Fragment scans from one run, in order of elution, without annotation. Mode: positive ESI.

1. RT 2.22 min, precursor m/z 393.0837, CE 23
strong (>30%): 293.0310 199.0255 379.0001 336.9546 318.9415 393.0833 319.0105 269.9380 179.0050 337.0215 70.0250

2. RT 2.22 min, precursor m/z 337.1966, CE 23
strong (>30%): 337.1960
medium (5-30%): 318.9433 304.9273 202.0889 242.0676 287.8152

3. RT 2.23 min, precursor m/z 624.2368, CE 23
strong (>30%): 295.1044 221.0850 80.9478 369.1219 130.8926 594.4824 606.4501

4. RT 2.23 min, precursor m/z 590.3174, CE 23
strong (>30%): 523.0424 202.0887 576.9090 533.0690 147.0263 312.1376 221.0840 239.0945 546.2010 105.9314 400.9077 554.3803

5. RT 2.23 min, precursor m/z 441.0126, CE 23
strong (>30%): 311.1299 80.9478
medium (5-30%): 312.1334 441.0125 172.8824 246.9558 426.9465 184.0732 228.9451 77.9003 237.8772 256.0155 222.1753 201.7621 168.0249

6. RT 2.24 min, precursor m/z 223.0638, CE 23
strong (>30%): 223.0637
medium (5-30%): 135.1168 167.1426 106.9986 55.0647 176.9861 72.0590 150.0400

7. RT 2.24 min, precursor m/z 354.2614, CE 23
strong (>30%): 354.2616
medium (5-30%): 285.0091 132.9487 254.0045 221.8359 188.1199 52.9374 73.0467 149.8483 288.9197 154.8211 300.0596 50.9846 304.9911

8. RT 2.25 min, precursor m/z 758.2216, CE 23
strong (>30%): 299.0618 429.0887 503.1078 355.0704 415.0363 359.0285
medium (5-30%): 281.0511 239.0951 80.9479 221.0841 341.0185 225.0431 149.0452 295.1039 758.2191 167.0561
weak (<5%): 82.9450 331.1135

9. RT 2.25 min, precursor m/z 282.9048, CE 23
strong (>30%): 222.1620 166.9578 178.1626 124.1468 197.1851

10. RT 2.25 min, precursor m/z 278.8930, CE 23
strong (>30%): 80.9479 261.2214 243.2106 141.1275 95.0855 81.0700 264.9670 137.1323 121.1012 109.1011 135.1176
medium (5-30%): 123.1168 164.0623 169.1396

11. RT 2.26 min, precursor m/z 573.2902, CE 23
strong (>30%): 498.9351 513.0159 504.9805 98.9203 239.7984 90.0082 395.2374 277.9549 260.8282 403.8925 150.1695

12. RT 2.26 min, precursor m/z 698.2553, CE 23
strong (>30%): 295.1039 239.0954 369.1218 221.0845 80.9479 299.0623 331.1142 628.9408
medium (5-30%): 83.0887 444.0919 252.0022 196.1246 82.9449

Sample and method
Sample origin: Homo sapiens
MS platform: Thermo Orbitrap Exploris 240
Study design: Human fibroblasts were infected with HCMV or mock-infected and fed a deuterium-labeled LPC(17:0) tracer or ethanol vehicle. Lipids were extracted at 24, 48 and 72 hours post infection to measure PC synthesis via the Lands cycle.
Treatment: mock infection
Time: 72 hours post infection
Material: cultured fibroblast cells
Strain: HFF-hTERT fibroblasts
Sample: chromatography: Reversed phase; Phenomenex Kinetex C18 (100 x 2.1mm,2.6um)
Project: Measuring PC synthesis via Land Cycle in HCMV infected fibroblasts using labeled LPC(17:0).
